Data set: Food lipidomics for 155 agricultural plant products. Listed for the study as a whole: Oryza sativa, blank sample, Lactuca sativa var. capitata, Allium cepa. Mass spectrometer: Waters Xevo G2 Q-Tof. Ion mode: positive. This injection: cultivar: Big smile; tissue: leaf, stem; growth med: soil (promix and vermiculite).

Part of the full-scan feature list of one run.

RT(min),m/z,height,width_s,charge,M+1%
9.49,171.145,4.2e2,1,-,-
9.49,190.962,6.0e2,7,-,-
9.50,907.640,9.8e2,4,-,-
9.50,188.963,7.8e2,2,-,-
9.50,392.289,5.7e2,3,-,-
9.50,207.160,4.3e2,6,-,-
9.50,167.035,3.9e2,2,-,-
9.50,859.813,1.4e3,3,-,-
9.50,830.789,6.6e2,2,-,-
9.50,692.509,6.1e2,4,-,-
9.50,691.524,4.3e2,2,-,-
9.50,992.858,3.3e2,2,-,-
9.51,758.556,4.7e2,6,-,-
9.51,970.883,7.9e2,3,1,60
9.51,691.496,5.3e2,2,-,-
9.51,327.305,4.1e2,5,-,-
9.52,139.123,5.9e2,2,-,-
9.52,823.726,3.6e2,5,1,84
9.52,907.655,9.8e2,2,1,57
9.52,820.771,5.1e2,2,-,-
9.52,713.513,4.1e2,3,-,-
9.52,888.826,3.3e2,3,-,-
9.53,563.537,3.5e2,2,-,-
9.53,857.727,9.1e2,2,1,51
9.53,169.140,4.9e2,2,-,-
9.53,241.204,4.2e2,1,-,-
9.54,970.865,1.0e3,3,-,-
9.54,1009.890,6.8e2,2,-,-
9.54,409.390,5.7e2,2,-,-
9.54,149.029,4.8e2,2,-,-
9.54,392.298,3.4e2,3,-,-
9.54,931.842,1.3e3,2,-,-
9.54,861.812,5.2e2,2,-,-
9.54,279.164,3.4e2,4,-,-
9.55,909.636,7.5e2,2,-,-
9.55,129.103,4.0e2,2,-,-
9.55,857.742,1.4e3,3,1,72
9.55,695.456,5.3e2,2,-,-
9.55,908.504,3.2e2,2,-,-
9.56,971.871,6.5e2,7,-,-
9.56,893.514,4.5e2,3,-,-
9.56,935.808,3.9e2,2,-,-
9.57,696.465,5.8e2,2,-,-
9.57,673.480,4.1e2,2,-,-
9.57,712.498,8.8e2,3,-,-
9.57,691.507,7.3e2,3,-,-
9.57,857.763,4.8e2,2,-,-
9.58,858.736,9.1e2,2,1,36
9.58,716.531,5.0e2,2,-,-
9.58,932.824,4.6e2,2,-,-
9.58,972.890,7.3e2,4,-,-
9.59,872.573,6.2e2,2,-,-
9.59,713.482,4.0e2,2,-,-
9.59,697.476,3.4e2,2,-,-
9.59,391.285,1.6e3,26,-,-
9.59,971.891,4.6e2,2,-,-
9.59,1006.908,4.0e2,4,-,-
9.59,758.559,4.0e2,2,-,-
9.60,188.958,8.8e2,3,-,-
9.60,715.508,5.6e2,3,-,-
9.60,710.467,3.7e2,2,1,68
9.60,171.150,3.6e2,3,-,-
9.60,998.903,1.4e3,4,-,-
9.60,893.539,7.3e2,1,1,74
9.61,997.896,9.2e2,5,-,-
9.61,695.465,7.1e2,2,-,-
9.61,856.819,7.0e2,2,-,-
9.61,871.596,6.6e2,2,-,-
9.61,871.556,9.3e2,2,-,-
9.61,386.399,4.5e2,2,-,-
9.61,1006.887,4.3e2,6,-,-
9.61,125.110,4.1e2,3,-,-
9.61,961.845,3.3e2,3,-,-
9.61,1027.908,6.1e2,2,-,-
9.61,717.519,3.3e2,4,-,-
9.62,712.489,9.2e2,5,-,-
9.62,999.899,5.5e2,3,-,-
9.62,688.504,4.0e2,2,-,-
9.62,919.870,3.8e2,3,-,-
9.62,719.459,3.8e2,2,-,-
9.62,872.592,7.6e2,1,-,-
9.62,664.700,5.0e2,2,-,-
9.62,999.915,4.4e2,4,-,-
9.62,959.884,4.4e2,2,-,-
9.62,155.115,4.2e2,2,-,-
9.63,673.478,4.0e2,9,-,-
9.63,717.430,3.3e2,3,-,-
9.63,714.506,1.2e3,3,-,-
9.63,688.459,4.6e2,3,-,-
9.63,961.819,3.6e2,2,1,75
9.64,716.531,5.0e2,2,-,-
9.64,856.804,3.8e2,2,-,-
9.64,764.803,3.8e2,4,-,-
9.64,715.519,6.4e2,2,-,-
9.64,713.498,5.6e2,2,-,-
9.64,114.091,4.1e2,1,-,-
9.64,984.888,3.4e2,2,-,-
9.64,718.528,3.3e2,3,-,-
9.65,997.888,6.0e2,2,-,-
9.65,818.780,5.4e2,3,-,-
9.65,692.517,3.7e2,3,-,-
9.65,995.889,3.6e2,3,-,-
9.65,139.122,3.3e2,3,-,-
9.65,1046.866,3.3e2,3,-,-
9.65,715.484,3.3e2,3,-,-
9.65,688.493,6.9e2,5,-,-
9.65,716.517,6.7e2,7,-,-
9.66,919.842,4.8e2,4,-,-
9.66,536.432,1.1e3,5,-,-
9.66,857.812,3.5e2,3,-,-
9.66,1110.749,3.2e2,2,-,-
9.67,871.577,1.1e3,4,-,-
9.67,170.132,9.8e2,4,-,-
9.67,747.606,6.0e2,4,-,-
9.67,167.038,5.2e2,2,-,-
9.67,111.088,5.2e2,1,-,-
9.67,819.786,3.6e2,3,-,-
9.67,691.500,8.3e2,1,-,-
9.67,748.619,4.8e2,3,-,-
9.68,695.454,5.3e2,5,-,-
9.68,880.838,4.0e2,1,-,-
9.68,690.508,1.5e3,4,-,-
9.68,169.135,5.7e2,15,-,-
9.68,171.130,4.6e2,2,-,-
9.68,856.812,4.5e2,1,-,-
9.68,129.105,4.5e2,8,-,-
9.68,1049.900,3.8e2,3,1,59
9.68,537.440,3.7e2,5,-,-
9.68,697.475,5.5e2,2,-,-
9.68,692.530,3.5e2,3,-,-
9.69,1025.823,7.3e2,5,1,55
9.69,129.108,3.9e2,2,-,-
9.69,1047.905,3.2e2,3,-,-
9.69,714.502,1.2e3,7,-,-
9.69,1048.892,5.3e2,7,-,-
9.70,747.612,8.6e2,5,-,-
9.70,710.469,4.9e2,2,-,-
9.70,1112.756,4.5e2,5,-,-
9.71,691.514,7.7e2,7,-,-
9.71,1046.897,4.9e2,3,-,-
9.71,710.455,4.5e2,3,-,-
9.71,183.154,3.4e2,3,-,-
9.71,171.150,3.3e2,5,-,-
9.71,1063.924,8.4e2,4,-,-
9.71,688.481,5.3e2,4,-,-
9.71,949.850,4.3e2,4,-,-
9.71,994.890,4.0e2,2,-,-
9.71,711.471,3.9e2,3,-,-
9.72,747.597,8.5e2,6,-,-
9.72,748.610,5.8e2,4,-,-
9.72,756.552,4.3e2,2,-,-
9.72,894.507,4.3e2,3,-,-
9.72,1109.727,4.0e2,2,-,-
9.72,908.825,1.6e3,4,1,75
9.72,190.959,8.0e2,7,-,-
9.72,1136.964,5.6e2,7,-,-
9.74,188.962,7.5e2,10,-,-
9.74,1111.726,6.2e2,7,1,75
9.75,1048.922,4.0e2,4,-,-
9.77,908.813,1.3e3,3,-,-
9.77,183.152,5.3e2,5,-,-
9.78,906.840,6.6e2,5,-,-
9.78,1110.741,4.9e2,4,-,-
9.79,892.535,4.2e2,5,-,-
9.79,987.840,3.3e2,3,-,-
9.79,391.287,1.6e3,5,-,-
9.79,1023.893,1.6e3,4,1,60
9.79,871.565,9.6e2,6,-,-
9.79,688.492,6.9e2,2,-,-
9.79,893.538,6.4e2,8,-,-
9.79,639.670,6.3e2,1,-,-
9.80,1109.755,7.1e2,3,-,-
9.80,621.651,6.8e2,2,-,-
9.80,985.893,6.0e2,5,-,-
9.80,719.466,5.1e2,5,-,-
9.80,129.103,4.1e2,4,-,-
9.80,994.868,3.3e2,3,-,-
9.80,167.037,6.3e2,1,-,-
9.80,639.693,6.6e2,1,-,-
9.80,1111.770,6.3e2,2,-,-
9.81,149.027,8.9e2,9,-,-
9.81,713.487,6.2e2,3,-,-
9.81,933.850,5.8e2,2,-,-
9.81,125.113,4.5e2,1,-,-
9.81,894.547,4.4e2,3,-,-
9.81,907.851,3.2e2,3,-,-
9.81,690.497,1.4e3,6,-,-
9.81,944.869,9.4e2,5,1,90
9.82,149.024,8.5e2,13,-,-
9.82,621.663,5.0e2,5,-,-
9.82,149.925,4.3e2,3,-,-
9.82,536.434,9.8e2,9,-,-
9.82,715.517,5.6e2,2,-,-
9.82,692.519,3.8e2,2,-,-
9.82,757.569,3.8e2,2,-,-
9.83,714.504,1.5e3,6,1,44
9.83,188.960,6.6e2,2,-,-
9.83,716.522,5.5e2,3,-,-
9.83,111.096,5.2e2,2,-,-
9.83,338.341,3.3e2,3,-,-
9.83,695.459,6.1e2,2,1,61
9.83,972.893,5.1e2,3,-,-
9.84,970.885,1.6e3,3,-,-
9.84,934.895,1.1e3,2,-,-
9.84,149.934,1.1e3,9,-,-
9.84,871.574,1.0e3,8,1,85
9.84,972.858,5.1e2,2,-,-
9.84,599.498,3.4e2,2,-,-
9.84,427.377,5.5e2,1,-,-
9.84,986.887,5.0e2,2,-,-
9.84,1011.897,4.2e2,5,-,-
9.84,1024.924,3.2e2,2,-,-
9.84,691.503,8.2e2,5,-,-
9.84,241.206,6.4e2,2,-,-
9.84,1062.917,4.2e2,2,-,-
9.85,537.444,4.0e2,3,-,-
9.85,170.127,8.2e2,2,-,-
9.85,167.036,3.4e2,2,-,-
9.86,170.131,1.0e3,14,-,-
9.86,973.860,3.8e2,1,-,-
9.86,758.568,6.2e2,11,-,-
9.86,129.107,3.5e2,1,-,-
9.87,716.510,6.5e2,5,-,-
9.87,893.520,4.1e2,3,-,-
9.87,169.132,3.9e2,2,-,-
9.88,973.893,8.1e2,3,-,-
9.88,713.478,4.0e2,2,-,-
9.88,183.152,3.7e2,2,-,-
9.88,779.544,3.7e2,1,-,-
9.88,155.122,3.4e2,1,-,-
9.88,575.495,3.2e2,2,-,-
9.88,974.901,9.2e2,4,-,-
9.88,937.817,4.0e2,3,-,-
9.88,846.788,3.6e2,4,-,-
9.89,692.509,3.4e2,3,-,-
9.89,934.880,1.4e3,2,1,20
9.90,198.165,5.7e2,2,-,-
9.90,199.174,5.5e2,2,-,-
9.90,392.288,4.8e2,3,-,-
9.90,188.966,4.9e2,3,-,-
9.90,111.094,4.8e2,2,-,-
9.90,717.446,4.1e2,1,-,-
9.91,188.960,7.4e2,10,-,-
9.91,691.516,5.8e2,4,-,-
9.91,139.127,4.1e2,2,-,-
9.91,190.957,5.5e2,2,-,-
9.91,975.930,5.2e2,2,-,-
9.91,892.543,3.2e2,3,-,-
9.91,780.550,5.5e2,3,-,-
9.91,1009.900,4.9e2,2,-,-
9.91,975.900,4.6e2,5,-,-
9.91,279.160,4.3e2,4,-,-
9.92,947.685,4.6e2,4,-,-
9.92,575.505,5.7e2,3,-,-
9.92,756.554,3.5e2,6,-,-
9.93,391.287,1.3e3,7,1,30
9.93,170.128,9.7e2,3,-,-
9.93,899.838,6.0e2,3,-,-
9.93,673.472,5.1e2,4,-,-
9.93,129.103,3.8e2,3,-,-
9.94,846.801,5.2e2,2,-,-
9.94,1009.869,4.6e2,2,-,-
9.94,960.886,6.9e2,2,-,-
9.94,900.815,5.9e2,1,-,-
9.94,392.284,3.8e2,3,-,-
9.94,712.488,1.1e3,8,-,-
9.94,537.442,3.8e2,6,-,-
9.94,975.910,3.6e2,1,-,-
9.95,690.496,1.6e3,2,-,-
9.95,893.537,6.1e2,3,-,-
9.95,949.693,4.7e2,1,-,-
9.95,688.494,7.0e2,5,-,-
9.95,169.136,5.1e2,4,-,-
9.96,894.531,8.7e2,2,-,-
9.96,170.132,8.0e2,9,-,-
9.96,1008.888,6.5e2,5,-,-
9.96,718.533,4.8e2,1,-,-
9.96,714.510,1.2e3,2,1,50
9.96,279.163,7.0e2,2,-,-
9.97,719.476,5.0e2,2,-,-
9.97,128.110,4.0e2,2,-,-
9.97,1009.913,3.8e2,3,-,-
9.97,149.019,3.7e2,2,-,-
9.97,713.484,4.9e2,5,-,-
9.97,950.668,3.4e2,3,-,-
9.98,129.106,4.6e2,4,-,-
9.98,999.893,4.1e2,3,-,-
9.98,933.875,7.0e2,2,-,-
9.98,111.090,5.1e2,2,-,-
9.98,716.502,4.3e2,2,-,-
9.98,697.476,3.5e2,8,-,-
9.98,118.089,3.4e2,2,-,-
9.98,391.286,1.4e3,9,-,-
9.98,895.550,5.1e2,1,-,-
9.99,872.557,5.2e2,2,-,-
9.99,998.903,5.1e2,4,-,-
9.99,689.503,3.6e2,2,-,-
10.00,409.384,3.5e2,2,-,-
10.00,690.503,1.5e3,4,-,-
10.00,996.888,1.2e3,4,-,-
10.00,149.026,7.0e2,8,-,-
10.00,893.529,4.9e2,4,-,-
10.01,391.283,1.5e3,2,-,-
10.01,545.503,1.1e3,5,-,-
10.01,846.799,4.9e2,3,-,-
10.01,712.488,8.3e2,3,1,72
10.01,716.521,6.7e2,3,-,-
10.02,758.567,8.4e2,2,-,-
10.02,757.553,3.3e2,2,-,-
10.03,139.121,4.7e2,2,-,-
10.03,847.802,4.0e2,2,-,-
10.03,888.828,3.3e2,5,-,-
10.03,846.816,3.2e2,3,-,-
10.03,688.491,7.9e2,4,-,-
10.03,911.845,5.5e2,2,-,-
10.03,999.880,5.2e2,2,-,-
10.03,1416.054,4.3e2,2,-,-
10.03,575.507,3.8e2,2,1,38
10.03,167.032,3.3e2,2,-,-
10.04,149.933,7.8e2,12,-,-
10.04,691.509,6.6e2,7,-,-
10.04,894.550,5.4e2,2,-,-
10.04,907.521,3.8e2,2,-,-
10.04,986.896,5.7e2,1,-,-
10.05,910.831,1.4e3,2,-,-
10.05,545.486,9.0e2,2,-,-
10.05,537.444,4.1e2,2,-,-
10.05,715.508,5.3e2,4,-,-
10.05,717.430,4.2e2,2,-,-
10.05,696.453,3.6e2,2,-,-
10.05,999.913,3.4e2,6,-,-
10.05,169.137,4.6e2,2,-,-
10.05,392.287,4.3e2,2,-,-
10.06,188.961,9.0e2,7,-,-
10.06,279.162,6.1e2,3,-,-
10.06,872.565,5.4e2,2,-,-
10.06,893.541,4.1e2,2,-,-
10.06,871.580,7.9e2,4,-,-
10.07,149.930,9.0e2,2,-,-
10.07,190.959,7.7e2,10,-,-
10.07,169.132,5.8e2,3,-,-
10.07,171.152,3.8e2,6,-,-
10.07,1059.999,9.6e2,3,-,-
10.07,695.457,7.1e2,2,-,-
10.07,536.426,6.8e2,3,1,46
10.07,756.547,4.7e2,3,-,-
10.07,128.113,3.9e2,3,-,-
10.08,910.832,1.6e3,4,1,72
10.08,713.489,8.7e2,2,-,-
10.08,279.158,4.1e2,1,-,-
10.08,673.471,3.9e2,3,-,-
10.08,409.386,3.7e2,3,-,-
10.08,780.565,3.4e2,2,-,-
10.08,125.107,5.5e2,2,-,-
10.08,129.105,3.9e2,5,-,-
10.08,1000.901,3.8e2,5,-,-
10.08,575.493,3.7e2,2,-,-
10.08,778.541,3.3e2,3,-,-
10.08,718.446,3.2e2,2,-,-
10.09,871.570,1.0e3,3,1,76
10.09,912.850,5.0e2,2,-,-
10.09,1025.899,4.4e2,4,-,-
10.09,1417.059,4.3e2,2,-,-
10.09,1058.994,1.1e3,4,-,-
10.09,688.491,7.4e2,4,-,-
10.09,712.489,6.9e2,4,-,-
10.09,1416.033,4.0e2,3,-,-
10.09,169.141,3.7e2,3,-,-
10.10,871.528,3.8e2,4,-,-
10.10,715.536,3.8e2,1,-,-
10.11,894.538,8.0e2,4,-,-
10.11,952.870,6.5e2,2,-,-
10.11,1149.849,4.1e2,2,-,-
10.11,690.503,1.4e3,5,1,54
10.11,170.131,9.7e2,4,-,-
10.11,409.374,5.3e2,2,-,-
10.12,893.555,4.1e2,2,-,-
10.12,673.481,3.9e2,3,-,-
10.12,717.442,3.6e2,3,-,-
10.13,149.026,8.4e2,8,-,-
10.13,1025.921,7.9e2,3,-,-
10.13,895.534,4.7e2,3,-,-
10.13,1027.942,3.4e2,5,-,-
10.13,885.841,6.4e2,5,1,52
10.13,987.905,3.5e2,5,-,-
10.13,147.936,8.7e2,3,-,-
10.14,1048.883,1.1e3,2,-,-
10.14,695.465,6.6e2,3,-,-
10.14,884.835,1.2e3,4,-,-
10.14,139.123,5.2e2,3,-,-
10.14,129.099,4.0e2,2,-,-
10.15,946.901,8.0e2,3,-,-
10.15,985.910,7.8e2,3,-,-
10.15,695.452,6.0e2,4,-,-
10.15,697.486,4.8e2,5,-,-
10.15,171.145,3.8e2,4,-,-
10.15,946.876,1.3e3,5,1,94
10.15,536.436,7.5e2,8,-,-
10.15,712.490,7.3e2,3,-,-
10.15,1090.951,4.5e2,4,-,-
